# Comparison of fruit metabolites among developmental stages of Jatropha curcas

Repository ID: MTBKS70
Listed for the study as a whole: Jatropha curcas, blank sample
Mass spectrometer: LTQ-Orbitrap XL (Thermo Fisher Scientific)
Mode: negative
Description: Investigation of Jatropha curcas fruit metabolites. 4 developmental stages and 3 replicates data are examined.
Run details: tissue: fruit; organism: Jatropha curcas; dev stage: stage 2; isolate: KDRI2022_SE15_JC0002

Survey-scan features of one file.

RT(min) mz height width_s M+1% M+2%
5.61 622.717 1.5e5 7 - -
5.61 810.614 1.3e5 7 - -
5.61 478.915 1.1e5 7 - -
5.64 538.755 2.3e5 5 - -
5.64 438.068 1.4e5 7 - -
5.67 602.744 9.1e5 5 - -
5.67 360.994 7.8e5 5 - -
5.67 700.721 6.7e5 9 - -
5.67 662.765 6.6e5 5 - -
5.67 640.700 5.9e5 7 - -
5.67 496.926 3.0e5 5 - -
5.67 400.112 2.4e5 10 - -
5.67 506.765 2.3e5 7 - -
5.67 468.809 2.2e5 5 - -
5.67 234.900 2.0e5 9 - -
5.67 604.741 2.0e5 5 - -
5.67 309.023 2.0e5 7 - -
5.67 370.833 1.9e5 7 - -
5.67 368.826 1.8e5 7 - -
5.67 394.955 1.6e5 14 - -
5.67 442.767 1.5e5 5 - -
5.67 316.854 1.2e5 7 - -
5.67 536.044 1.0e5 7 - -
5.70 390.900 8.9e5 7 - -
5.70 526.832 8.8e5 7 - -
5.70 548.898 8.3e5 9 - -
5.70 284.098 7.5e5 5 - -
5.70 202.012 6.4e5 5 - -
5.70 176.936 5.3e5 12 - -
5.70 646.875 4.9e5 5 - -
5.70 268.879 4.0e5 5 - -
5.70 104.035 3.8e5 7 - -
5.70 624.809 3.6e5 9 - -
5.70 232.893 2.9e5 9 - -
5.70 316.939 2.5e5 9 - -
5.70 684.831 2.2e5 7 - -
5.70 330.869 2.2e5 13 - -
5.70 488.877 2.0e5 7 - -
5.70 760.742 1.9e5 7 - -
5.70 306.835 1.8e5 7 - -
5.70 172.899 1.8e5 7 - -
5.70 590.908 1.6e5 9 - -
5.70 332.877 1.6e5 9 - -
5.70 366.960 1.5e5 5 - -
5.70 118.931 1.4e5 7 - -
5.70 196.951 1.4e5 9 - -
5.70 318.936 1.3e5 9 - -
5.70 430.854 1.3e5 5 - -
5.70 298.994 1.3e5 7 - -
5.70 404.916 1.2e5 15 - -
5.73 510.942 8.9e5 8 - -
5.73 356.999 7.8e5 13 5 -
5.73 171.006 7.8e5 10 - -
5.73 333.059 7.4e5 8 - -
5.73 170.902 6.9e5 9 - -
5.73 352.962 5.2e5 8 - -
5.73 351.070 4.8e5 8 - -
5.73 486.898 4.1e5 7 - -
5.73 268.983 3.9e5 7 - -
5.73 615.117 3.3e5 10 17 -
5.73 241.012 3.2e5 8 - -
5.73 207.060 2.4e5 10 - -
5.73 300.049 2.4e5 8 - -
5.73 606.073 2.1e5 15 - -
5.73 385.062 2.1e5 7 - -
5.73 229.023 2.0e5 7 - -
5.73 424.898 2.0e5 7 - -
5.73 492.931 2.0e5 10 - -
5.73 454.976 2.0e5 12 - -
5.73 184.986 1.8e5 8 - -
5.73 338.988 1.7e5 12 - -
5.73 488.895 1.6e5 7 - -
5.73 231.027 1.6e5 5 - -
5.73 550.896 1.5e5 7 - -
5.73 710.950 1.2e5 7 - -
5.73 672.995 1.1e5 12 - -
5.75 288.965 8.1e5 8 - -
5.75 290.962 4.8e5 8 - -
5.75 421.075 4.5e5 10 - -
5.75 593.029 3.8e5 7 - -
5.75 108.902 3.1e5 7 - -
5.75 575.018 2.8e5 8 - -
5.75 323.038 2.7e5 8 - -
5.75 284.029 2.6e5 7 - -
5.75 317.055 2.6e5 10 - -
5.75 246.038 2.6e5 7 - -
5.75 399.025 2.5e5 8 - -
5.75 215.028 1.9e5 8 - -
5.75 110.899 1.8e5 8 - -
5.75 215.037 1.6e5 8 - -
5.75 162.041 1.6e5 7 - -
5.75 214.049 1.5e5 6 - -
5.75 531.028 1.3e5 6 - -
5.75 553.117 1.1e5 8 - -
5.75 148.062 9.6e4 6 - -
5.78 218.033 9.2e5 10 16 -
5.78 215.036 4.4e5 12 - -
5.78 205.963 3.6e5 8 - -
5.78 215.028 2.4e5 20 - -
5.78 403.895 2.1e5 6 - -
5.78 254.939 1.5e5 15 - -
5.78 386.026 1.4e5 6 - -
5.78 256.936 1.3e5 13 - -
5.78 277.038 1.2e5 10 - -
5.78 215.025 1.2e5 8 - -
5.78 409.075 1.0e5 10 - -
5.81 327.984 8.9e5 8 - -
5.81 132.946 7.8e5 15 - -
5.81 129.019 6.6e5 13 - -
5.81 265.068 5.6e5 8 - -
5.81 401.000 4.3e5 6 - -
5.81 463.916 4.0e5 6 - -
5.81 303.023 3.2e5 6 - -
5.81 392.060 2.7e5 8 - -
5.81 498.977 2.4e5 6 - -
5.81 134.943 2.2e5 15 - -
5.81 474.146 1.9e5 8 - -
5.81 274.937 1.7e5 10 - -
5.81 501.872 1.6e5 8 - -
5.81 304.044 1.6e5 10 - -
5.81 372.913 1.3e5 8 - -
5.81 115.004 1.1e5 8 - -
5.81 425.106 1.1e5 15 - -
5.81 303.939 1.0e5 6 - -
5.83 147.030 9.7e5 15 5 -
5.83 245.043 8.4e5 15 - -
5.83 288.996 5.6e5 10 - -
5.83 194.937 5.2e5 17 - -
5.83 419.067 2.5e5 12 - -
5.83 537.062 2.4e5 15 - -
5.83 378.971 1.5e5 8 - -
5.83 384.079 1.3e5 15 - -
5.83 292.914 1.2e5 7 - -
5.83 401.057 1.2e5 10 - -
5.83 481.139 1.2e5 10 - -
5.83 402.994 1.1e5 12 - -
5.83 518.982 9.6e4 7 - -
5.86 565.047 5.0e5 13 16 -
5.86 224.921 4.4e5 8 - -
5.86 306.939 4.1e5 7 - -
5.86 322.897 3.7e5 7 - -
5.86 183.036 3.4e5 7 - -
5.86 259.981 3.4e5 8 - -
5.86 244.023 3.2e5 10 - -
5.86 341.015 2.9e5 8 - -
5.86 284.941 2.6e5 7 - -
5.86 551.041 2.1e5 7 - -
5.86 357.958 2.0e5 7 - -
5.86 343.020 1.8e5 8 - -
5.86 342.067 1.7e5 8 - -
5.86 763.190 1.7e5 7 - -
5.86 442.871 1.5e5 5 - -
5.86 291.012 1.5e5 8 - -
5.86 483.922 1.4e5 7 - -
5.89 216.939 9.9e5 7 - -
5.89 110.985 9.9e5 8 - -
5.89 222.025 9.4e5 8 - -
5.89 235.057 8.7e5 7 - -
5.89 445.083 6.5e5 7 - -
5.89 299.025 6.3e5 7 - -
5.89 208.962 6.1e5 8 - -
5.89 231.895 3.8e5 10 - -
5.89 257.054 2.6e5 7 - -
5.89 162.921 2.4e5 8 - -
5.89 367.064 2.3e5 8 - -
5.89 281.015 2.3e5 7 - -
5.89 377.964 2.0e5 7 - -
5.89 385.945 1.8e5 8 - -
5.89 438.097 1.7e5 7 - -
5.89 404.984 1.3e5 7 - -
5.89 701.190 1.2e5 8 - -
5.92 200.980 9.2e5 8 - -
5.92 371.083 8.7e5 16 13 -
5.92 359.083 5.4e5 8 - -
5.92 290.064 5.0e5 7 - -
5.92 402.125 3.3e5 7 - -
5.92 329.072 3.3e5 8 - -
5.92 283.030 3.3e5 7 - -
5.92 305.064 3.2e5 8 - -
5.92 156.991 3.2e5 8 - -
5.92 391.064 3.0e5 8 - -
5.92 134.993 2.5e5 7 - -
5.92 202.941 1.7e5 8 - -
5.92 601.138 1.3e5 8 - -
5.92 229.012 1.2e5 12 - -
5.92 539.137 1.1e5 7 - -
5.92 575.109 1.0e5 7 - -
5.92 307.061 9.7e4 7 - -
5.95 174.046 7.8e5 7 - -
5.95 356.106 6.3e5 5 - -
5.95 416.109 5.5e5 7 - -
5.95 457.096 4.4e5 16 - -
5.95 176.043 4.2e5 7 - -
5.95 408.127 4.2e5 7 - -
5.95 236.046 3.7e5 7 - -
5.95 338.156 3.5e5 5 - -
5.95 230.061 3.1e5 7 - -
5.95 275.054 2.8e5 7 - -
5.95 517.140 2.4e5 13 - -
5.95 271.106 1.7e5 7 - -
5.95 424.989 1.1e5 5 - -
5.95 298.046 1.1e5 7 - -
5.95 215.042 1.0e5 20 - -
5.95 430.156 1.0e5 10 - -
5.97 119.035 6.2e5 5 - -
5.97 298.114 2.5e5 10 - -
5.97 339.140 1.6e5 6 - -
5.97 118.051 1.5e5 12 - -
5.97 246.065 1.2e5 8 - -
6.00 418.156 3.8e5 8 - -
6.00 285.046 2.8e5 11 - -
6.00 471.111 2.0e5 13 - -
6.00 285.122 1.9e5 6 - -
6.00 426.138 1.9e5 6 - -
6.00 246.074 1.6e5 10 - -
6.00 492.192 1.2e5 11 - -
6.00 269.039 1.0e5 15 - -
6.03 215.029 1.7e5 9 - -
6.03 225.072 1.3e5 23 - -
6.05 269.044 5.7e5 16 - -
6.05 225.056 5.1e5 6 - -
6.05 269.057 4.1e5 18 - -
6.05 764.243 3.7e5 9 61 -
6.05 674.211 2.7e5 9 53 -
6.05 588.166 2.2e5 14 - -
6.05 258.982 2.1e5 13 - -
6.05 225.048 1.6e5 21 - -
6.05 195.054 1.2e5 14 - -
6.05 251.041 1.0e5 13 - -
6.05 267.036 9.8e4 11 - -
6.08 269.046 4.0e5 18 - -
6.08 539.182 1.2e5 9 - -
6.08 225.044 1.1e5 16 - -
6.08 678.199 1.0e5 14 - -
6.08 854.273 9.8e4 9 84 -
6.10 451.122 5.6e5 8 15 27
6.10 580.209 4.1e5 16 18 -
6.10 654.246 3.4e5 9 21 -
6.10 260.980 1.8e5 16 - -
6.10 179.060 1.7e5 18 - -
6.10 225.079 1.5e5 14 - -
6.10 179.041 1.1e5 8 - -
6.10 269.062 1.1e5 13 - -
6.10 527.137 1.1e5 11 - -
6.10 269.087 1.1e5 9 - -
6.13 513.122 5.9e5 10 15 -
6.13 299.062 5.0e5 21 - -
6.13 415.145 4.6e5 10 16 -
6.13 179.059 3.6e5 16 - -
6.13 562.198 1.7e5 6 - -
6.13 589.102 1.7e5 8 - -
6.13 457.119 1.4e5 20 - -
6.13 253.056 1.3e5 34 - -
6.13 877.303 1.3e5 6 - -
6.13 611.203 1.0e5 8 - -
6.13 269.036 9.8e4 18 - -
6.16 803.266 3.6e5 8 33 -
6.16 653.214 3.0e5 11 41 -
6.16 364.125 2.6e5 10 14 -
6.16 225.052 2.0e5 24 - -
6.16 498.134 2.0e5 16 - -
6.16 225.071 2.0e5 18 - -
6.16 419.140 1.9e5 10 - -
6.16 342.140 1.8e5 10 - -
6.16 172.949 1.8e5 16 - -
6.16 444.171 1.3e5 8 - -
6.16 225.039 1.1e5 11 - -
6.16 225.080 1.1e5 18 - -
6.18 255.072 6.3e5 20 - -
6.18 131.035 6.1e5 18 - -
6.18 209.067 6.1e5 15 7 -
6.18 348.102 5.3e5 23 - -
6.18 207.060 3.0e5 21 - -
6.18 373.098 2.7e5 28 - -
6.18 515.065 2.6e5 16 - -
6.18 403.019 2.4e5 13 - -
6.18 321.962 2.3e5 14 - -
6.18 488.162 2.2e5 18 27 -
6.18 453.101 1.5e5 21 - -
6.18 269.087 1.4e5 10 - -
6.18 371.119 1.4e5 10 - -
6.18 487.177 1.3e5 20 - -
6.18 579.161 1.3e5 10 - -
6.18 353.012 1.1e5 10 - -
6.21 365.085 1.7e5 10 - -
6.21 581.192 1.6e5 8 - -
6.21 179.061 1.1e5 18 - -
6.24 312.130 8.8e5 10 15 -
6.24 242.051 6.2e5 10 - -
6.24 331.088 4.5e5 8 - -
6.24 618.224 4.2e5 10 36 -
6.24 255.035 3.6e5 10 - -
6.24 130.051 2.7e5 8 - -
6.24 221.067 2.1e5 12 - -
6.24 355.110 1.4e5 7 - -
6.24 473.150 1.3e5 8 - -
6.24 179.047 1.3e5 18 - -
6.24 207.015 9.7e4 13 - -
6.27 589.161 8.8e5 12 20 -
6.27 405.151 6.7e5 7 - -
6.27 440.140 4.8e5 7 - -
6.27 197.067 4.0e5 13 - -
6.27 582.143 3.8e5 10 25 -
6.27 412.146 3.7e5 8 - -
6.27 403.109 3.6e5 10 - -
6.27 567.177 2.7e5 13 - -
6.27 425.080 2.5e5 8 - -
6.27 300.049 2.5e5 8 - -
6.27 931.277 2.5e5 13 35 -
6.27 924.259 2.3e5 10 49 -
6.27 706.240 2.3e5 12 35 -
6.27 233.078 2.0e5 8 - -
6.27 475.130 1.8e5 8 - -
6.27 132.067 1.7e5 10 - -
6.27 368.119 1.6e5 8 - -
6.27 420.091 1.5e5 10 - -
6.27 474.146 1.5e5 18 - -
6.27 175.047 1.4e5 8 - -
6.27 619.148 1.1e5 13 - -
6.27 323.098 1.1e5 10 - -
6.27 442.156 1.0e5 8 - -
6.27 158.082 9.9e4 7 - -
6.29 886.303 9.7e5 12 38 15
6.29 357.103 3.2e5 18 17 -
6.29 354.140 2.6e5 8 - -
6.29 517.163 2.4e5 10 - -
6.29 263.077 1.8e5 10 - -
6.29 551.182 1.7e5 15 - -
6.29 205.035 1.6e5 12 - -
6.29 125.024 1.5e5 18 - -
6.29 292.067 1.2e5 7 - -
6.29 324.130 1.2e5 12 - -
6.29 601.137 1.1e5 16 - -
6.29 151.061 1.0e5 20 - -
6.29 642.164 1.0e5 8 - -
6.32 459.135 6.5e5 8 13 -
6.32 516.192 2.6e5 10 - -
6.32 327.057 1.4e5 12 - -
6.32 309.023 1.3e5 15 - -
6.32 338.109 1.3e5 12 - -
6.32 875.325 1.1e5 20 - -
6.32 174.077 1.1e5 8 - -
6.32 266.088 1.0e5 8 - -
6.35 193.035 8.4e5 34 - -
6.35 549.166 5.5e5 18 24 -
6.35 801.250 4.8e5 7 24 -
6.35 565.161 4.7e5 10 21 -
6.35 471.075 2.5e5 12 17 -
6.35 301.077 2.3e5 8 - -
6.35 921.292 2.2e5 13 - -
6.35 639.198 1.8e5 10 - -
6.35 401.093 1.7e5 10 - -
6.35 593.156 1.4e5 21 - -
6.35 356.119 1.3e5 8 - -
6.35 1233.426 1.3e5 7 - -
6.35 310.078 1.3e5 7 - -
6.35 1228.418 1.3e5 12 76 -
6.35 699.219 1.0e5 22 - -
6.35 349.105 9.8e4 21 - -
6.38 781.202 7.3e5 17 26 -
6.38 271.067 7.2e5 7 - -
6.38 535.151 6.6e5 10 23 -
6.38 225.025 5.0e5 8 - -
6.38 389.129 4.4e5 7 - -
6.38 343.088 4.2e5 7 - -
6.38 447.135 3.6e5 17 24 -
6.38 537.166 3.1e5 20 - -
6.38 221.030 2.9e5 23 - -
6.38 1123.318 2.3e5 8 36 -
6.38 551.146 1.6e5 18 - -
6.38 877.266 1.1e5 7 - -
6.38 315.057 1.1e5 7 - -
6.38 394.107 1.0e5 14 - -
6.38 1465.432 9.8e4 7 - -
6.41 267.072 9.9e5 15 9 -
6.41 1061.316 4.5e5 15 35 35
6.41 563.146 3.4e5 17 19 -
6.41 891.282 3.0e5 17 40 -
6.41 1074.325 2.8e5 15 71 -
6.41 1161.376 2.7e5 7 50 -
6.41 899.279 2.6e5 13 48 -
6.41 732.207 2.5e5 13 17 -
6.41 903.266 2.3e5 13 40 -
6.41 813.190 2.1e5 8 - -
6.41 641.214 1.3e5 8 - -
6.41 732.709 1.1e5 13 - -
6.43 1070.336 8.8e5 13 76 -
6.43 951.303 8.6e5 13 30 15
6.43 1241.396 6.7e5 13 121 -
6.43 1412.453 6.6e5 12 114 -
6.43 474.182 3.1e5 19 - -
6.43 1245.382 2.1e5 12 92 -
6.43 1416.943 1.9e5 12 45 -
6.43 1293.419 1.7e5 12 46 -
6.43 816.298 1.6e5 7 - -
6.43 387.093 1.5e5 10 - -
6.43 1417.440 1.4e5 12 - -
6.43 729.281 1.1e5 7 - -
6.46 404.104 4.8e5 12 14 -
6.46 387.105 3.6e5 10 - -
